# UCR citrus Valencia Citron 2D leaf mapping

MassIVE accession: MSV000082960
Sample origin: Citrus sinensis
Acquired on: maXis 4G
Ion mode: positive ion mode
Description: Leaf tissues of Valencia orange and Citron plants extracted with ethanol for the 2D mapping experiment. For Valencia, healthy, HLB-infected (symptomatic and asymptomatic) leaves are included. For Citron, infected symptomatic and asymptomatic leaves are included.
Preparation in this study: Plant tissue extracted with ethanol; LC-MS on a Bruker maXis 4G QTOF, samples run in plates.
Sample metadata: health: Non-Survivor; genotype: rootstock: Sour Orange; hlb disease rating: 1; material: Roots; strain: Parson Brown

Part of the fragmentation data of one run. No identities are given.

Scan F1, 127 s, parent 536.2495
536.249 100
223.097 45
121.028 21
121.065 18
152.107 16
224.100 8
207.063 7
205.088 6
281.075 5
367.145 5
385.139 3
122.065 3
337.104 3
368.149 3
229.087 2
234.111 2
161.129 2
533.176 2
219.064 2
175.148 2
161.067 2
273.099 2
367.200 2
201.012 2
353.107 2
355.111 2
149.094 2
194.122 2

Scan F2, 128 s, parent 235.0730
235.076 100
203.070 39
85.030 25
171.050 24
129.056 20
201.161 20
203.052 20
105.069 15
110.973 15
225.113 15
197.049 14
97.069 13
182.911 13
79.997 13
161.044 13
153.019 12
177.008 12
162.806 11
155.023 11
193.951 11
126.020 11
161.009 11
161.139 11
178.009 11
181.050 11
171.001 10
186.109 10
179.038 9

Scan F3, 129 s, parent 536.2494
536.256 100
223.094 37
121.065 29
534.204 21
207.065 18
121.030 15
209.149 12
152.109 12
420.883 8
225.061 8
533.312 8
161.130 8
355.123 8
534.088 7
299.104 7
165.036 7
247.017 7
317.037 7
367.140 7
282.071 7
446.681 7
518.244 7
281.073 6
229.079 6
342.127 6
229.172 6
235.073 6
331.051 6

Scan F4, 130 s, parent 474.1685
185.097 100
430.179 70
474.170 49
127.031 36
186.107 23
431.181 18
167.070 16
203.067 14
223.064 13
472.158 13
237.030 13
432.186 13
227.121 12
259.106 12
209.081 11
207.141 11
441.994 11
129.053 10
207.062 10
414.472 10
305.899 9
427.387 9
290.158 9
215.134 8
240.093 8
237.069 8
451.161 8
159.039 8

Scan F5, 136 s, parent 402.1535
240.101 100
105.033 45
241.102 18
118.063 9
222.089 6
225.148 4
106.037 4
87.056 3
224.101 3
402.151 3
145.051 3
207.137 3
223.094 3
160.071 2
97.027 2
203.181 2
242.109 2
400.423 2
283.988 2
147.042 2
159.113 2
189.051 2
382.914 2
348.122 2
239.972 2
119.048 2
273.100 2
284.059 2

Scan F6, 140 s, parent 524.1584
240.102 100
105.034 16
241.102 13
118.063 7
507.488 7
402.145 7
207.070 5
498.497 5
147.043 4
360.232 4
510.010 4
281.073 4
522.200 4
342.214 3
240.051 3
271.035 3
403.151 3
165.004 3
267.066 3
193.160 3
253.094 3
402.082 3
219.092 3
223.051 3
142.061 3
237.185 3
507.183 3
221.189 2

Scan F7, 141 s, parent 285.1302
285.131 100
220.046 10
264.076 5
203.072 5
188.065 4
259.025 4
161.137 4
224.059 4
149.130 4
265.050 4
129.057 4
160.038 4
269.275 3
182.155 3
258.088 3
157.035 3
231.091 3
238.038 3
227.032 3
236.025 3
178.038 3
255.101 3
162.057 2
205.000 2
147.039 2
265.080 2
85.022 2
198.037 2

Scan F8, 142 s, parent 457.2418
457.241 100
293.102 14
219.102 12
294.113 10
201.030 7
455.215 6
275.088 6
319.108 6
227.036 6
247.057 6
173.888 5
243.007 5
434.095 5
333.870 5
127.037 5
195.041 5
219.054 5
308.154 5
180.080 4
277.002 4
293.071 4
416.101 4
454.050 4
142.081 4
351.149 4
437.110 4
109.028 4
152.008 4

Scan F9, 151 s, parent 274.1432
202.086 100
274.139 76
234.949 35
172.076 25
226.082 17
229.041 14
237.025 14
221.045 12
256.131 11
219.025 11
226.053 10
228.024 10
122.063 10
161.021 10
208.064 10
99.042 9
134.994 9
142.038 9
209.082 9
185.031 9
254.063 9
144.074 9
159.002 9
165.059 9
79.053 8
146.982 8
203.088 8
208.926 8

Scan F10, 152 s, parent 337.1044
337.104 100
294.918 14
295.120 11
312.933 8
111.076 6
242.963 6
170.068 5
316.862 5
258.062 5
314.117 5
158.069 5
177.127 5
245.064 5
255.129 5
219.176 4
253.039 4
309.084 4
249.038 4
297.068 4
225.177 4
164.060 4
135.115 4
155.081 4
275.130 4
119.050 4
285.039 4
302.071 4
261.043 3

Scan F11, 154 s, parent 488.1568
240.103 100
471.204 50
105.033 32
287.166 31
145.065 30
305.174 22
133.100 17
375.180 16
425.192 16
251.144 15
169.100 14
175.080 14
427.204 14
161.095 14
145.102 14
171.082 14
199.105 14
135.079 14
227.144 13
411.179 13
472.209 13
143.081 12
161.062 12
453.213 12
355.109 11
175.115 11
361.171 11
207.101 11

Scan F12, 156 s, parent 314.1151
149.057 100
257.103 32
282.093 31
236.087 27
97.991 26
210.052 26
190.000 23
296.123 18
239.082 18
253.175 18
293.082 18
255.074 17
145.072 17
294.155 17
153.964 14
200.083 14
243.093 14
175.108 14
252.085 14
147.048 13
259.121 13
199.243 13
251.076 13
281.065 13
284.097 13
297.137 13
162.062 12
169.953 12

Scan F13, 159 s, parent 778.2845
778.287 100
649.242 11
528.208 8
173.094 8
145.062 8
650.255 8
413.195 7
179.051 7
703.260 6
605.246 6
269.112 6
174.021 6
490.208 5
219.086 5
218.081 5
303.161 5
377.148 5
775.201 5
414.212 5
529.208 5
175.102 4
193.050 4
459.130 4
514.141 4
432.212 4
450.207 4
587.244 4
201.129 4

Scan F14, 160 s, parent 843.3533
843.357 100
224.106 74
602.243 23
152.106 17
584.224 14
271.079 14
621.218 14
621.158 12
306.136 12
199.153 11
193.095 10
327.143 10
840.275 10
160.075 10
209.118 10
225.114 9
416.951 9
682.718 9
130.051 9
469.681 9
295.047 9
337.112 9
702.859 9
121.053 8
213.086 8
377.734 8
524.171 8
590.032 8

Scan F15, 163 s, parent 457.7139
408.178 100
408.679 95
344.151 31
380.164 30
119.050 29
159.094 26
147.043 24
130.065 20
197.036 19
226.120 18
129.065 17
373.151 17
198.123 16
229.087 16
443.724 16
270.131 15
272.119 15
455.113 15
195.080 15
385.676 15
207.063 14
84.031 13
235.127 13
237.118 13
266.123 13
280.116 13
309.151 13
375.176 13

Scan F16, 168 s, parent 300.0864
300.086 100
244.059 66
272.055 37
229.040 12
175.037 6
273.062 5
147.045 5
266.082 5
231.094 5
272.089 4
241.052 4
244.831 4
291.088 3
293.088 3
235.087 3
157.092 3
174.995 3
200.002 3
261.083 3
283.072 3
290.024 3
192.040 3
209.071 3
230.088 3
239.233 3
165.092 3
203.057 3
208.071 3

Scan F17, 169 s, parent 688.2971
688.297 100
213.092 74
214.092 28
152.107 19
526.246 18
122.068 16
392.083 15
375.144 14
121.064 13
195.080 13
170.067 12
207.064 12
349.073 11
397.027 11
667.166 11
458.169 10
232.111 10
414.123 10
339.072 9
269.067 9
357.126 9
441.111 9
160.079 9
196.120 9
434.956 8
465.197 8
603.683 8
148.065 8

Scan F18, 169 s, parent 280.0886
280.088 100
85.028 31
272.054 18
237.027 15
211.025 12
205.018 10
204.082 8
128.988 7
201.017 7
167.918 6
278.078 6
231.055 6
255.044 6
123.038 6
161.010 6
199.234 6
199.059 5
274.910 5
174.967 5
195.016 5
219.019 5
261.102 5
207.062 5
216.062 5
235.051 5
251.001 5
172.053 5
193.077 5

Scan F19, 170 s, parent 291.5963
280.088 100
237.027 15
272.056 11
281.098 8
85.028 8
271.082 7
287.079 6
221.043 5
129.053 5
219.015 4
255.040 4
216.068 3
254.046 3
269.075 3
207.062 3
87.044 3
282.083 3
273.060 2
170.996 2
283.051 2
193.084 2
236.031 2
245.044 2
251.064 2
258.048 2
274.085 2
83.049 1
199.060 1

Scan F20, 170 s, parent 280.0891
280.089 100
83.050 10
219.017 10
271.086 9
237.034 8
134.998 8
198.057 7
254.043 7
208.064 6
272.054 6
177.973 6
255.033 5
220.934 5
254.960 5
180.076 5
127.044 5
129.059 5
162.070 5
186.068 5
234.942 5
269.063 5
89.042 4
147.044 4
148.956 4
204.017 4
204.972 4
231.048 4
126.970 4

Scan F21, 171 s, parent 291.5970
280.089 100
281.092 13
83.049 8
251.060 7
272.056 7
237.026 6
85.029 5
219.022 5
271.087 5
287.087 5
201.004 4
271.049 4
272.942 4
122.059 3
216.061 3
273.081 3
279.112 3
110.979 3
254.041 3
282.101 3
144.978 3
199.061 3
129.048 3
274.089 3
283.049 3
236.051 3
192.049 3
221.043 3

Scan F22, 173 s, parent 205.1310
205.133 100
119.048 24
194.051 17
140.004 12
150.994 12
191.043 11
169.055 10
177.021 10
91.055 9
182.975 9
162.134 8
81.069 8
175.032 8
201.089 8
129.022 8
147.005 8
147.041 8
160.123 8
161.061 7
171.082 7
83.048 7
148.117 5
182.044 5
197.011 5

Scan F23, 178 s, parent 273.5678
234.952 100
219.045 63
246.123 55
252.961 54
200.990 52
230.930 48
188.063 45
189.053 45
229.086 45
172.079 42
231.061 42
262.948 42
229.990 40
171.036 39
196.063 39
227.053 34
241.123 34
248.069 34
253.073 34
185.058 33
236.942 33
256.132 33
105.035 31
168.046 31
224.072 31
257.130 31
202.087 28
216.982 28

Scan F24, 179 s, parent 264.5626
224.105 100
105.032 98
177.008 58
191.021 56
158.997 32
161.133 32
173.014 30
229.081 28
219.019 18
98.975 17
181.003 17
193.093 15
202.987 15
244.992 14
184.978 13
235.125 13
134.995 12
244.936 12
201.039 11
220.988 11
259.015 11
202.064 11
205.028 10
145.016 10
162.950 10
170.994 10
179.044 10
223.044 10

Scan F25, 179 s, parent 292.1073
292.107 100
157.075 15
175.050 5
251.069 5
158.076 2
135.032 2
277.082 2
192.980 2
273.066 2
190.082 2
231.053 2
205.046 1
213.060 1
221.044 1
180.951 1
210.048 1
193.908 1
203.053 1
142.053 1
277.057 1
173.011 1
202.986 1
220.932 1
269.085 1
273.124 1
133.096 1
255.133 1
203.017 1

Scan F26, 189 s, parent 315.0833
267.062 100
149.061 48
268.060 17
150.067 14
315.080 11
147.044 9
227.030 9
297.076 7
183.092 7
105.031 7
246.053 7
313.111 6
273.045 6
283.103 6
312.940 6
183.189 6
229.078 6
237.025 6
268.122 6
245.046 5
191.107 5
214.117 5
286.138 5
203.060 5
236.092 5
302.105 5
213.066 4
249.023 4

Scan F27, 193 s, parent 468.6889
468.690 100
130.065 15
460.177 9
454.696 7
455.192 5
460.683 5
304.082 4
466.133 3
159.089 3
260.085 3
131.067 3
395.650 2
461.181 2
211.049 2
467.172 2
289.051 2
308.098 2
404.157 2
277.121 2
380.167 2
419.669 2
459.681 2
316.091 2
342.137 2
401.111 2
466.168 2
121.062 2
274.121 2

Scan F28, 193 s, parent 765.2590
701.216 100
702.216 30
719.217 18
703.218 18
483.208 14
581.177 12
465.190 12
501.220 11
439.217 10
421.203 10
720.232 9
519.184 9
395.230 9
742.255 7
475.136 5
617.192 5
430.113 5
582.173 5
762.303 5
724.218 5
589.205 5
457.230 5
484.213 5
468.690 4
495.141 4
409.216 4
322.098 4
659.198 4

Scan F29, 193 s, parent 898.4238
898.423 100
226.120 31
357.158 17
175.041 9
198.120 8
870.434 7
468.689 7
799.357 7
207.067 7
446.179 6
443.209 6
354.174 6
257.125 5
350.178 5
227.122 5
743.334 5
374.187 5
159.090 5
318.128 5
187.088 5
742.333 5
213.087 4
515.266 4
148.046 4
465.215 4
197.130 4
881.395 4
315.145 4

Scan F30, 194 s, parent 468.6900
468.692 100
466.137 17
130.064 16
459.680 9
289.052 9
404.170 8
279.063 7
370.139 6
455.194 6
95.054 5
105.037 5
253.126 5
259.096 5
241.059 5
304.086 5
211.070 5
422.106 5
178.074 5
435.791 5
445.692 5
373.123 4
467.131 4
344.122 4
460.183 4
427.150 4
251.060 4
425.200 4
198.094 4

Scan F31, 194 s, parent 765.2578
701.214 100
483.201 23
702.214 22
719.231 21
457.227 15
581.178 14
501.213 13
519.177 13
537.163 10
465.190 10
421.213 9
493.165 9
439.220 8
243.104 8
196.124 8
539.168 8
701.116 8
251.098 8
409.236 8
175.037 7
599.169 7
753.052 7
493.193 7
563.114 7
725.236 7
422.214 7
287.094 7
600.206 7

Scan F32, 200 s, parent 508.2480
508.246 100
281.081 62
261.075 51
224.106 37
267.062 35
167.088 34
324.145 33
349.134 33
505.206 33
495.272 27
405.199 26
289.051 24
231.110 23
445.488 23
494.787 23
180.081 22
236.086 22
335.954 22
145.079 22
216.016 22
120.052 21
488.214 21
380.106 20
426.039 20
161.131 20
196.079 20
213.092 20
294.091 20

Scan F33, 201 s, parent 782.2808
313.143 100
257.082 67
782.280 45
308.092 20
258.083 17
314.143 13
207.061 9
179.048 7
213.088 6
309.090 5
242.085 5
653.242 5
157.061 4
779.228 3
176.110 3
167.075 3
286.684 3
552.151 3
727.983 3
216.035 3
693.194 3
215.031 3
215.070 3
233.056 3
246.120 3
413.024 3
420.189 3
503.076 3

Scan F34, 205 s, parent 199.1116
174.973 100
199.115 54
176.980 25
156.963 18
176.012 16
183.083 14
174.928 12
181.986 12
188.048 11
145.064 10
157.066 10
171.080 10
166.081 9
106.993 9
130.077 9
192.983 9
93.069 8
134.947 8
181.104 8
169.067 7
116.060 7
158.002 7
167.022 7
174.949 7
158.069 6
159.074 6
138.965 6
143.086 6

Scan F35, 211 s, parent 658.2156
635.202 100
636.202 43
485.188 42
589.192 32
467.173 30
503.193 18
371.152 15
311.135 14
337.107 14
617.191 14
607.191 13
486.195 12
487.184 11
450.170 10
653.200 10
340.127 10
449.142 10
547.207 9
637.200 9
590.188 9
546.221 9
167.092 8
279.065 8
389.165 8
285.113 7
441.186 7
528.194 7
582.475 7

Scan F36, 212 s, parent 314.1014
149.059 100
243.043 26
161.131 21
213.088 21
234.092 19
312.125 13
237.027 13
168.961 12
175.044 12
234.041 12
221.059 12
147.048 12
198.081 11
234.940 11
254.233 11
191.033 11
219.019 11
191.084 10
140.985 10
217.087 10
286.053 10
91.055 10
146.996 10
185.077 10
188.075 10
264.069 10
161.023 9
271.129 9

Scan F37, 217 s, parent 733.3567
692.339 100
376.668 83
733.357 82
354.655 40
714.386 36
377.170 32
715.386 31
664.346 27
693.338 23
708.376 23
355.157 16
169.133 16
696.371 10
518.259 9
716.378 8
709.365 8
197.128 8
387.241 7
607.322 7
708.308 7
500.250 7
724.861 7
665.347 6
468.223 6
718.357 6
354.175 5
550.292 5
690.372 5

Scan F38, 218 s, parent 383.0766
105.034 100
383.081 28
106.036 19
77.037 8
238.106 5
197.055 4
230.096 4
376.660 4
381.124 4
273.068 4
233.047 4
260.110 3
352.667 3
376.414 3
165.126 3
173.122 3
303.151 3
365.098 3
195.007 3
275.162 3
335.100 3
363.103 3
155.059 3
317.876 3
216.099 3
369.119 3
264.790 3
337.016 3

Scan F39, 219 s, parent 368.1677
368.167 100
276.130 55
359.156 43
207.073 26
359.663 19
267.131 16
335.151 16
177.005 15
323.167 15
327.158 13
252.996 12
146.068 12
95.044 11
147.118 11
328.159 11
350.157 11
145.022 11
265.084 11
294.349 11
318.035 11
85.028 10
325.129 10
338.174 10
265.113 10
299.136 10
191.141 9
233.090 9
352.043 9

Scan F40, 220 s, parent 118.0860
118.086 100
96.995 5

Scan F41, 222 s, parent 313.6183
149.057 100
272.096 75
263.091 71
143.088 49
259.119 49
176.024 41
229.109 38
238.105 38
239.069 33
225.065 32
232.086 32
158.012 30
241.101 29
250.103 29
207.008 27
215.081 25
271.286 25
133.102 23
220.094 22
214.988 21
270.111 21
294.137 21
226.078 21
98.975 20
199.149 20
168.052 19
175.079 18
261.810 18

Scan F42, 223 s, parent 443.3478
280.263 100
298.276 39
443.346 37
281.267 18
252.268 8
299.282 6
201.096 4
128.068 4
281.237 4
217.762 3
352.395 3
159.118 3
278.117 3
389.234 3
382.154 3
414.158 3
146.083 3
441.196 3
301.150 2
423.985 2
130.036 2
425.135 2
151.148 2
192.161 2
207.072 2
284.147 2
311.106 2
317.041 2

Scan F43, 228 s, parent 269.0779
105.034 100
215.019 25
201.041 15
177.002 14
244.944 13
196.993 13
239.010 12
159.001 11
267.100 11
173.084 10
267.002 10
267.063 10
156.979 9
204.993 9
240.028 9
232.969 9
198.960 8
112.990 8
234.906 8
124.046 8
159.115 7
249.938 7
142.998 7
256.019 7
209.149 7
251.070 7
159.944 6
231.960 6

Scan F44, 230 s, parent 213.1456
213.145 100
200.052 13
173.094 12
184.051 11
162.003 7
177.018 7
190.068 7
205.066 6
143.996 6
153.015 6
163.963 6
181.040 6
144.059 6
167.014 6
83.021 5
169.036 5
129.072 5
171.039 4
188.964 4
84.942 4
176.056 4
149.940 4
197.949 4
178.034 3
185.052 3

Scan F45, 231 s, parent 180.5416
169.033 100
178.037 49
177.023 22
160.031 17
158.022 11
128.061 11
168.017 9
132.032 8
143.031 8
160.185 7
168.058 7
150.074 6
174.987 6
158.968 6
139.963 5
170.963 5
164.023 5

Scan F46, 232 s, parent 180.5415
169.034 100
160.031 22
178.035 20
159.971 14
168.948 12
157.035 11
168.008 11
156.972 11
140.016 10
155.035 10
175.074 9
168.095 8
170.968 8
157.972 7
169.122 6
168.993 6
178.066 6
168.898 5

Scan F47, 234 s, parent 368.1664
368.167 100
207.064 26
85.029 23
224.090 12
331.141 10
175.040 9
256.139 8
366.047 8
366.157 8
87.047 8
161.131 8
176.034 8
337.090 7
184.037 7
199.066 7
270.920 7
156.058 7
145.041 6
309.142 6
127.039 6
224.013 6
337.171 6
287.131 6
177.091 5
288.069 5
340.165 5
294.960 5
234.142 5

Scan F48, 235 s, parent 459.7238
459.725 100
445.728 5
458.167 3
243.100 3
410.207 3
347.661 3
229.083 3
404.159 2
246.280 2
353.662 2
297.103 2
313.139 2
340.145 2
354.100 2
256.107 2
366.653 2
419.238 2
381.178 2
213.093 2
248.302 2
275.081 2
398.103 2
260.094 2
411.699 2
176.081 2
389.003 2
298.062 2
177.065 2

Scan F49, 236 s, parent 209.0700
84.959 100
97.990 60
134.016 52
131.048 40
209.072 38
167.008 36
200.063 36
189.057 34
162.005 30
125.986 29
186.051 29
138.993 26
201.058 26
185.024 25
131.037 25
169.064 25
187.039 25
184.978 23
144.057 22
155.039 22
202.948 22
115.992 22
149.065 22
104.954 21
198.069 21
160.018 20
154.995 19
174.985 19

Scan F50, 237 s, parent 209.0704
209.068 100
97.991 94
184.969 57
189.054 54
201.058 51
186.054 25
190.060 25
125.991 23
149.012 22
184.082 22
186.967 19
143.981 18
115.111 18
139.018 18
172.055 17
148.044 16
159.046 16
161.048 16
152.021 16
185.043 16
187.034 16
162.008 15
200.084 14
168.081 14
187.079 14
187.109 13
172.090 12
156.976 12

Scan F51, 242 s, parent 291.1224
217.050 100
251.069 88
219.068 42
229.088 36
105.059 28
269.074 28
134.060 27
199.079 26
107.083 25
191.031 25
121.031 22
275.081 22
160.049 22
204.042 21
263.021 21
157.084 20
178.019 20
243.040 20
245.072 20
266.755 20
234.025 18
241.124 18
193.980 17
289.108 17
133.076 17
159.012 17
271.958 17
258.090 16
